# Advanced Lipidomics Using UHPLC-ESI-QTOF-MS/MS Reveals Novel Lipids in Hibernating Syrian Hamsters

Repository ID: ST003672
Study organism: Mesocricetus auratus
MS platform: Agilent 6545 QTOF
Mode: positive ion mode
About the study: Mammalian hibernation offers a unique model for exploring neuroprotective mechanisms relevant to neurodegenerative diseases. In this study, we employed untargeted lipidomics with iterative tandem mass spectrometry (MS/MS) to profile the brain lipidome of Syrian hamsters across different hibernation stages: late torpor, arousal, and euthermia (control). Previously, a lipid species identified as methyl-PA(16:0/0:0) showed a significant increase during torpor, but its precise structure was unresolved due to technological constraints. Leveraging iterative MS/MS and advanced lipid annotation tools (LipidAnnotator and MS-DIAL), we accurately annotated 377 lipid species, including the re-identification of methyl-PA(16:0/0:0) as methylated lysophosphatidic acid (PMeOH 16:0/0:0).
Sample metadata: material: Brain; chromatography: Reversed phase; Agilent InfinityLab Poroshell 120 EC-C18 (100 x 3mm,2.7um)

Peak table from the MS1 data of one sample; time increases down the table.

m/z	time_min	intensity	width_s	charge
469.393	6.11	3.9e2	9	-
392.288	6.11	3.9e2	8	-
516.425	6.11	8.2e2	25	-
834.629	6.11	4.3e2	8	-
806.533	6.11	4.0e2	2	-
268.998	6.11	3.8e2	3	-
799.565	6.12	5.0e2	6	-
842.588	6.13	7.1e2	9	1
779.587	6.13	4.3e2	11	-
104.992	6.13	4.0e2	20	-
924.014	6.13	3.9e2	3	-
702.560	6.14	7.3e2	4	-
385.346	6.14	4.2e2	6	-
445.381	6.14	4.0e2	3	-
628.500	6.15	3.7e2	8	-
718.537	6.15	3.7e2	4	-
701.559	6.15	1.0e3	6	-
751.581	6.15	5.2e2	8	-
704.522	6.18	4.6e2	9	-
112.112	6.18	4.4e2	13	-
826.593	6.18	5.3e2	15	-
443.306	6.18	5.1e2	29	-
469.393	6.18	4.6e2	7	-
846.622	6.19	5.7e2	15	-
401.347	6.19	4.0e2	7	-
477.368	6.19	3.9e2	4	-
532.411	6.19	6.2e2	26	-
900.892	6.19	5.2e2	7	1
140.126	6.19	4.7e2	12	-
429.290	6.19	4.5e2	13	-
457.320	6.19	4.5e2	6	-
236.128	6.19	4.0e2	10	-
889.901	6.21	6.0e2	5	-
423.336	6.21	5.1e2	12	-
182.165	6.21	4.2e2	5	-
294.206	6.21	4.0e2	6	-
1181.750	6.21	4.0e2	5	-
605.456	6.21	1.5e3	23	1
864.652	6.21	1.3e3	5	1
564.429	6.21	8.2e2	26	-
1590.845	6.21	6.3e2	5	1
790.247	6.21	5.6e2	6	-
760.583	6.21	4.6e2	6	-
778.577	6.21	4.3e2	3	-
806.919	6.21	3.8e2	4	-
900.724	6.22	5.5e2	5	1
564.358	6.22	4.0e2	5	-
531.408	6.22	1.3e3	27	-
830.625	6.22	6.3e2	6	1
831.273	6.22	5.7e2	6	-
901.394	6.22	5.5e2	7	2
569.383	6.22	3.7e2	9	-
808.513	6.23	6.1e2	15	-
553.389	6.23	4.3e2	24	-
791.249	6.23	4.2e2	5	1
699.551	6.23	4.1e2	7	-
549.487	6.23	3.9e2	3	-
465.361	6.24	4.9e2	25	-
599.503	6.25	5.5e2	4	-
732.554	6.25	5.2e2	9	-
731.554	6.25	4.6e2	21	-
101.107	6.26	5.5e2	21	-
164.924	6.28	4.4e2	4	-
443.345	6.28	3.9e2	4	-
665.545	6.29	4.6e2	10	-
103.131	6.29	9.3e2	8	-
925.271	6.29	8.8e2	5	1
924.268	6.30	8.7e2	5	-
924.015	6.30	3.9e2	4	-
148.954	6.30	3.9e2	24	-
966.296	6.30	1.2e3	4	1
571.461	6.30	4.7e2	34	-
391.350	6.30	4.3e2	25	-
340.393	6.32	5.7e2	14	-
377.328	6.32	4.5e2	8	-
441.384	6.33	1.2e3	5	1
965.295	6.33	1.1e3	5	-
165.055	6.33	3.9e2	7	-
178.125	6.35	4.0e2	2	-
112.095	6.35	5.5e2	41	-
808.548	6.35	3.9e2	4	-
385.344	6.36	6.4e2	13	-
367.335	6.37	9.4e2	12	-
151.096	6.37	5.4e2	9	-
862.637	6.37	4.6e2	8	-
565.432	6.38	4.2e2	12	-
766.580	6.38	1.8e3	5	1
184.170	6.38	5.6e2	39	-
495.569	6.38	4.9e2	18	-
869.522	6.38	4.8e2	7	-
513.419	6.38	3.9e2	14	-
178.123	6.39	4.9e2	3	-
828.611	6.39	4.8e2	11	-
840.656	6.39	6.3e2	6	-
868.518	6.40	1.2e3	5	-
388.317	6.40	4.8e2	14	-
106.966	6.40	7.5e2	14	-
766.538	6.40	4.8e2	13	-
792.573	6.41	4.6e2	3	-
309.227	6.41	3.9e2	6	-
